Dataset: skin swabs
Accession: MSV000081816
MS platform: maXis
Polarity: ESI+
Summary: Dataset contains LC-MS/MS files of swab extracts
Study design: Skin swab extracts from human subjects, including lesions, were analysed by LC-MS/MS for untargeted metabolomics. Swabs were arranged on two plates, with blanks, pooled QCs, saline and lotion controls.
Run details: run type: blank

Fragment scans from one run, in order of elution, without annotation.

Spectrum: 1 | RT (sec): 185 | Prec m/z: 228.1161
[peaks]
101.941=0.57
109.061=1.00
145.933=0.80
149.074=0.61
211.107=0.83
211.130=0.53

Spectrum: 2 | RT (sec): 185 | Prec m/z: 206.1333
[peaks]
85.063=0.34
105.056=0.45
170.120=1.00
185.041=0.25
188.107=0.18
188.129=0.21

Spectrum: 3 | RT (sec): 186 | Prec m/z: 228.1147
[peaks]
188.961=1.00
204.967=0.70

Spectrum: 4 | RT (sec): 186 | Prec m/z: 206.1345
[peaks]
133.103=0.09
170.114=0.06
188.128=0.15
206.137=1.00

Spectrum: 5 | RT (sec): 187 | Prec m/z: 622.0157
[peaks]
213.037=0.40
227.925=0.55
248.908=0.38
254.924=0.27
267.935=0.29
273.935=0.42
274.931=0.34
275.936=0.27
308.825=0.45
311.945=0.45
333.954=0.46
351.950=0.38
393.029=0.46
413.971=0.38
434.010=0.30
453.990=0.37
455.994=1.00
475.986=0.41
476.176=0.41
477.990=0.43
540.017=0.74
617.036=0.29

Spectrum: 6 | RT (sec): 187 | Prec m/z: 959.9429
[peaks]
157.087=1.00
228.107=0.98
279.128=0.56
308.747=0.68
310.036=0.53
409.082=0.49
476.764=0.50
559.247=0.38
562.878=0.60
599.924=0.37
610.734=0.87
642.949=0.50
652.918=0.42
674.937=0.30
695.948=0.16
739.699=0.41
856.585=0.46
884.686=0.60
902.742=0.33
903.836=0.57
926.005=0.50

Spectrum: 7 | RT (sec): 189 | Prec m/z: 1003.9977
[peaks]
141.066=0.14
246.949=0.09
295.014=0.09
343.188=0.07
486.923=0.10
544.976=0.08
601.901=0.10
602.148=0.07
642.901=0.09
700.534=0.05
745.841=0.10
790.065=0.09
797.956=0.05
884.012=0.10
943.980=1.00
944.918=0.08
944.988=0.23

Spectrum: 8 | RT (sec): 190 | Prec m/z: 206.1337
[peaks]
76.074=0.90
102.050=0.62
103.072=0.73
188.121=1.00

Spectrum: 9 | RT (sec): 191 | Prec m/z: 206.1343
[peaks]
76.075=0.09
170.112=0.03
184.081=0.11
200.981=0.08
206.137=1.00

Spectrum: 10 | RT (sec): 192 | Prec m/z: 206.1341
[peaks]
102.051=0.07
170.120=0.17
187.108=0.07
188.089=0.07
188.124=0.13
189.123=0.06
206.136=1.00

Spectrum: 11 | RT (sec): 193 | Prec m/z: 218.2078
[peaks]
90.976=0.10
155.112=0.11
162.917=0.13
173.099=0.13
174.130=0.07
177.974=0.09
218.209=1.00

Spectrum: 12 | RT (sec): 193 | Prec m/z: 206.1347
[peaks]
76.077=0.31
80.939=0.37
102.052=0.37
145.932=0.40
160.013=0.31
168.109=0.42
170.118=1.00
181.949=0.38
188.130=0.54
189.897=0.09

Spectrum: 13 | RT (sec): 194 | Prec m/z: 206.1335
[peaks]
143.103=0.59
170.113=1.00
188.132=0.57
188.160=0.28
189.018=0.57

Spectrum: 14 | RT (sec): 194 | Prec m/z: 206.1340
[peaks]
104.080=0.32
143.080=0.48
166.974=0.32
186.954=0.88
188.129=1.00
189.121=0.51
190.048=0.59

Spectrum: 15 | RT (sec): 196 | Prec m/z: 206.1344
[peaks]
120.065=0.94
132.061=1.00

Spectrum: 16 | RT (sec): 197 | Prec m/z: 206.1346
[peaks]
102.052=0.27
103.056=0.81
158.118=0.69
165.966=0.32
187.017=0.72
188.126=1.00

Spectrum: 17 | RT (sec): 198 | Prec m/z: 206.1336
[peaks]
114.089=0.31
147.082=0.24
170.120=0.31
188.122=1.00

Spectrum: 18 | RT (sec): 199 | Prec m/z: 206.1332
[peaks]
76.078=0.09
80.947=0.06
137.011=0.06
170.118=0.12
188.127=0.06
189.136=0.09
206.137=1.00

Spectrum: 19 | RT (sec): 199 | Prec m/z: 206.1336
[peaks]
170.372=0.03
188.127=0.24
206.137=1.00

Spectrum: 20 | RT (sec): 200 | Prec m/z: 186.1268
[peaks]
114.953=0.17
114.969=0.23
118.089=0.26
127.088=0.24
128.147=0.04
130.083=0.18
144.961=0.29
145.082=0.16
145.106=0.23
146.109=0.25
161.976=0.14
163.115=1.00
164.112=0.18
168.093=0.05
176.986=0.17
179.994=0.26
181.124=0.45
186.127=0.99

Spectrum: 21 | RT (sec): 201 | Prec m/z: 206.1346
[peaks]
102.055=1.00
149.915=0.84
170.115=0.68
177.087=0.70
179.002=0.70
188.123=0.67

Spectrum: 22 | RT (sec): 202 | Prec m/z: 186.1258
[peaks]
98.051=0.08
117.071=0.08
126.025=0.12
137.985=0.11
139.987=0.10
143.960=0.06
144.966=0.06
145.108=0.11
146.116=0.12
163.114=0.82
164.116=0.06
164.900=0.05
168.112=0.13
169.132=0.06
181.124=0.08
182.128=0.05
186.128=1.00

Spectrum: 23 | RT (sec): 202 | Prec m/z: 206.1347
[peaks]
76.077=0.76
102.056=0.82
124.997=1.00
152.003=0.27
188.127=0.70

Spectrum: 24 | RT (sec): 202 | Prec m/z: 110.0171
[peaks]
87.004=0.39
90.005=0.43
99.013=0.61
110.017=1.00

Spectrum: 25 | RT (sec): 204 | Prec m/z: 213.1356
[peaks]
125.978=0.73
133.053=0.78
172.956=0.85
176.020=0.63
191.927=1.00
197.110=0.46

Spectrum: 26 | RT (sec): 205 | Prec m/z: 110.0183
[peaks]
87.005=0.22
89.506=0.60
97.514=0.17
98.510=1.00
99.016=0.24
99.510=0.19
110.018=0.36

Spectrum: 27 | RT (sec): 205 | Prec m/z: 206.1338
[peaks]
76.073=0.35
114.051=0.21
138.905=0.31
155.973=0.30
171.105=0.37
172.018=0.25
184.069=0.21
188.130=1.00

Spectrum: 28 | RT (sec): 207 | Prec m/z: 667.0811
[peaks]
206.941=0.16
265.952=0.11
268.862=0.11
272.865=0.16
309.083=0.16
312.980=0.13
351.971=0.10
354.902=0.13
377.965=0.12
413.931=0.14
432.834=0.10
465.024=0.15
474.050=0.14
478.974=0.11
479.102=0.15
540.039=0.23
582.874=0.10
597.999=0.11
622.029=1.00
623.024=0.15
637.542=0.11
652.147=0.11

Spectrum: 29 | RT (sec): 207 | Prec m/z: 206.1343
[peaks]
102.052=0.42
155.019=0.65
166.957=0.55
170.117=0.77
187.147=0.18
188.066=0.47
188.132=1.00
189.975=0.49

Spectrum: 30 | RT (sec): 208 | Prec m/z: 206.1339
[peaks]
126.089=0.62
188.124=0.63
189.104=1.00

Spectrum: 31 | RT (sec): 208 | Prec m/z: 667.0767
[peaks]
129.069=0.08
228.124=0.09
261.099=0.10
265.944=0.06
274.925=0.11
285.128=0.08
298.828=0.08
310.755=0.10
319.027=0.09
332.925=0.11
354.227=0.07
373.971=0.06
393.968=0.08
495.022=0.09
495.995=0.07
497.979=0.08
527.041=0.06
527.933=0.08
613.952=0.06
621.984=0.08
622.030=1.00
623.020=0.16

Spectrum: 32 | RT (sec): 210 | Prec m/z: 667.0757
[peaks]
225.937=0.23
228.126=0.13
250.796=0.13
289.947=0.14
332.016=0.19
351.967=0.16
398.832=0.19
434.136=0.18
469.944=0.24
521.061=0.10
540.042=0.18
540.994=0.17
544.252=0.14
546.968=0.13
560.914=0.19
622.037=1.00
623.051=0.13

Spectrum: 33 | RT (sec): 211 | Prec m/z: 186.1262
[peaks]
100.057=0.32
116.032=0.23
119.981=0.29
127.090=0.33
143.957=0.44
145.101=0.53
146.100=0.36
158.116=0.16
163.116=1.00
164.116=0.24
166.963=0.22
168.097=0.36
181.123=0.32

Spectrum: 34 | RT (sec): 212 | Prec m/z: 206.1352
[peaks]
170.111=0.11
171.128=0.05
175.113=0.06
188.132=0.06
206.136=1.00

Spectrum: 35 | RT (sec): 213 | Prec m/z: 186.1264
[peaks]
100.926=0.07
127.095=0.10
128.954=0.06
139.103=0.10
143.996=0.08
145.103=0.45
145.924=0.06
153.066=0.09
163.114=1.00
163.941=0.12
164.122=0.21
168.099=0.10
169.082=0.06
181.118=0.08

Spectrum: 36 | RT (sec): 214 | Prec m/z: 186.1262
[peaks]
99.061=0.09
103.057=0.06
127.100=0.09
128.092=0.08
142.084=0.06
145.102=0.28
149.094=0.06
163.113=0.89
164.119=0.10
186.130=1.00

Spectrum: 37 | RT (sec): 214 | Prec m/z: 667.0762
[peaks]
226.105=0.12
242.075=0.20
274.936=0.11
299.918=0.08
396.933=0.13
414.961=0.07
540.021=0.09
542.564=0.13
608.551=0.10
608.788=0.11
610.797=0.05
622.031=1.00
623.041=0.19

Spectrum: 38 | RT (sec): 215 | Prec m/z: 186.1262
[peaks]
99.062=0.15
117.071=0.13
121.129=0.12
127.093=0.45
129.053=0.07
145.102=0.69
145.943=0.10
150.993=0.07
163.114=0.98
164.119=0.09
168.099=0.05
181.124=0.11
186.129=1.00

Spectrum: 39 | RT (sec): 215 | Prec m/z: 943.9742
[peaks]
251.150=0.78
264.104=0.60
435.700=0.36
455.802=0.42
483.461=0.59
582.606=0.46
593.979=0.47
598.981=0.38
605.596=0.35
616.831=1.00
647.375=0.29
717.990=0.73
740.963=0.19
743.146=0.36
776.987=0.62
789.802=0.45
792.361=0.50
798.129=0.68
816.670=0.21
860.808=0.41
871.508=0.41
901.542=0.46

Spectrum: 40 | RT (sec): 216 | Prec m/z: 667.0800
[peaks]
171.067=0.26
228.116=0.43
242.106=0.13
251.896=0.23
275.932=0.17
280.836=0.17
290.104=0.10
309.276=0.19
322.837=0.19
347.023=0.13
383.918=0.13
389.924=0.25
416.972=0.19
427.108=0.26
540.003=0.17
568.998=0.13
606.024=0.13
622.023=1.00
622.993=0.39
623.029=0.25
628.906=0.11
646.424=0.19

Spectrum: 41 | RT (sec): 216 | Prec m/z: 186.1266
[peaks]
75.027=0.18
89.040=0.18
99.075=0.12
103.062=0.22
127.096=0.31
129.989=0.17
140.077=0.14
145.104=0.28
146.099=0.11
152.896=0.10
163.001=0.14
163.115=1.00
163.963=0.12
164.113=0.26
167.102=0.12
178.103=0.05
181.126=0.30
182.124=0.10
182.175=0.06

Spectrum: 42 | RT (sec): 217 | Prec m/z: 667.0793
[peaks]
248.918=0.14
250.914=0.09
289.941=0.14
292.867=0.10
351.960=0.09
356.986=0.14
393.965=0.09
411.266=0.11
413.980=0.11
429.910=0.11
481.896=0.09
486.832=0.10
487.121=0.09
540.110=0.10
558.004=0.12
558.049=0.10
591.078=0.13
603.894=0.09
622.029=1.00
623.020=0.10
624.034=0.10
642.927=0.11

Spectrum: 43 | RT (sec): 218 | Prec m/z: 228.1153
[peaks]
155.071=1.00
169.040=0.81
191.182=0.76

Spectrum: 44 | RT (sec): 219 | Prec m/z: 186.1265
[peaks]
99.056=0.10
118.938=0.11
127.097=0.12
145.088=0.08
145.108=0.29
158.112=0.08
163.055=0.08
163.114=1.00
164.116=0.15
168.105=0.14
181.124=0.11

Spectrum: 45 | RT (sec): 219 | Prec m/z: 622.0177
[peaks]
80.946=0.34
191.966=0.40
209.885=0.34
228.117=0.40
244.920=0.33
285.949=0.37
288.937=0.35
289.939=0.45
307.945=0.33
309.948=0.33
331.958=0.34
360.009=0.40
387.663=0.51
393.965=1.00
415.961=0.34
437.161=0.44
443.039=0.36
449.213=0.38
489.068=0.34
539.997=0.45
541.000=0.32
606.762=0.48

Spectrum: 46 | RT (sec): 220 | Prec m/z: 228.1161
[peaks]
186.953=0.40
192.044=0.29
209.150=0.23
228.120=1.00

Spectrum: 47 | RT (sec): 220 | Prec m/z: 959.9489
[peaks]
248.808=0.70
338.012=0.35
398.992=0.79
414.171=0.20
449.217=0.77
466.314=0.30
473.900=0.66
503.059=1.00
575.699=0.79
640.869=0.62
642.794=0.43
652.875=0.77
667.402=0.60
675.840=0.36
695.686=0.91
720.883=0.41
829.897=0.49
835.106=0.76
899.915=0.65
922.839=0.35
923.407=0.42
957.989=0.57

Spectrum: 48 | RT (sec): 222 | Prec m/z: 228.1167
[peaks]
134.957=0.06
144.917=0.17
163.960=0.12
181.949=0.09
228.118=1.00

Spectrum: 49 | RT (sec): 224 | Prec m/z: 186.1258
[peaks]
117.977=0.12
127.085=0.10
139.126=0.13
140.066=0.08
144.082=0.09
145.104=0.67
158.110=0.12
163.113=1.00
164.111=0.13
168.096=0.11
181.123=0.28
182.130=0.10
186.123=0.35

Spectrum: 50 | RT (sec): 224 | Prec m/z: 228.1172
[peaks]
145.929=0.12
178.987=0.06
198.939=0.07
223.034=0.08
228.121=1.00

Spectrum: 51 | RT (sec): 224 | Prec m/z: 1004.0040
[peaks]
203.058=0.08
228.120=0.24
283.146=0.14
395.149=0.09
402.205=0.10
445.900=0.15
456.206=0.08
457.328=0.14
506.095=0.12
578.684=0.10
639.375=0.14
660.363=0.08
724.837=0.11
769.014=0.11
881.815=0.15
943.996=1.00
944.208=0.10
944.960=0.14
945.006=0.17
986.063=0.10
998.496=0.23
1002.138=0.15

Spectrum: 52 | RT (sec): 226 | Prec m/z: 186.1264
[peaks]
77.004=0.13
99.046=0.18
99.065=0.13
105.938=0.14
115.056=0.10
127.091=0.37
142.917=0.12
145.101=0.23
146.104=0.16
147.081=0.13
161.974=0.12
163.113=1.00
163.151=0.14
179.955=0.13

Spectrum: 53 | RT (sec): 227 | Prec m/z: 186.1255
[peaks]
98.048=0.12
127.089=0.17
145.102=0.47
158.124=0.10
162.009=0.13
163.113=1.00
164.115=0.12
168.102=0.10
181.125=0.24

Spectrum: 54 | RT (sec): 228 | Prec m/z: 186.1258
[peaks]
99.058=0.04
127.091=0.17
129.049=0.06
135.080=0.07
142.066=0.08
145.105=0.39
145.932=0.11
163.113=0.52
163.162=0.09
164.121=0.19
165.110=0.11
181.129=0.12
181.976=0.08
186.130=1.00

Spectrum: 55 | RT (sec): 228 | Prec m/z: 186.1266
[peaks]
99.064=0.05
100.966=0.07
103.054=0.14
107.085=0.07
114.973=0.06
127.088=0.10
128.089=0.08
141.131=0.07
145.103=0.23
145.955=0.12
163.112=1.00
164.116=0.09
168.100=0.10
181.120=0.06
182.119=0.06
186.130=0.68

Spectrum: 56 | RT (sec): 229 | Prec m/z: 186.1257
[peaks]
75.025=0.11
76.026=0.06
99.063=0.10
114.093=0.16
127.090=0.16
143.085=0.04
145.105=0.27
145.927=0.08
163.113=1.00
163.206=0.09
164.119=0.19
181.958=0.09
186.129=0.76

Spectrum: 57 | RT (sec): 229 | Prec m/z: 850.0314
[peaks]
129.103=0.19
140.062=0.22
219.132=0.16
227.007=0.19
295.196=0.20
320.922=0.24
431.947=0.15
506.739=0.15
544.145=0.16
583.966=0.16
588.941=0.15
678.946=0.24
683.971=0.17
727.774=0.15
737.850=0.15
806.392=0.17
807.998=1.00
808.993=0.21
809.995=0.28
831.010=0.16
837.635=0.36
850.042=0.79

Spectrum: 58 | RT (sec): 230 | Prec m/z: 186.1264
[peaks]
97.046=0.08
99.062=0.08
102.036=0.07
117.955=0.06
125.030=0.08
126.960=0.04
127.093=0.21
128.097=0.08
140.087=0.06
143.007=0.08
143.958=0.05
144.992=0.06
145.014=0.07
145.102=0.18
146.122=0.07
158.113=0.09
163.112=1.00
186.128=0.72

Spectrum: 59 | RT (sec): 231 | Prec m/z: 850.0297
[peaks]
228.123=0.30
319.923=0.18
338.982=0.23
380.990=0.32
392.145=0.14
394.207=0.19
413.186=0.18
428.105=0.30
433.932=0.16
434.174=0.30
456.074=0.18
484.870=0.16
497.711=0.14
557.061=0.20
558.995=0.26
563.948=0.16
566.958=0.20
580.128=0.23
731.664=0.16
744.683=0.15
792.156=0.25
808.008=1.00

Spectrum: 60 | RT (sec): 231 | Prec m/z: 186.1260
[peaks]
93.035=0.06
99.060=0.11
111.047=0.05
128.095=0.05
130.089=0.07
135.081=0.07
145.105=0.11
159.127=0.05
163.113=1.00
167.102=0.04
168.086=0.05
168.104=0.08
168.129=0.07
181.119=0.06
186.127=0.32

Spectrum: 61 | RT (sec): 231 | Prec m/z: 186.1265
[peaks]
103.057=0.20
114.091=0.08
127.093=0.26
128.949=0.08
130.111=0.04
145.103=0.51
145.927=0.04
146.102=0.08
156.980=0.06
163.113=1.00
163.965=0.04
164.121=0.34
181.124=0.12
186.128=0.38

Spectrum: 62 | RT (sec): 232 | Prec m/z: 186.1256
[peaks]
89.039=0.18
99.063=0.40
127.093=0.26
145.102=0.33
145.926=0.20
158.114=0.17
163.112=1.00
164.112=0.37
181.125=0.25
182.131=0.16
186.130=0.94

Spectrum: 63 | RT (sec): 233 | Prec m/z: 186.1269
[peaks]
89.043=0.08
99.058=0.10
127.095=0.13
145.102=0.28
158.114=0.06
162.014=0.06
163.114=0.85
164.117=0.08
181.129=0.10
186.129=1.00
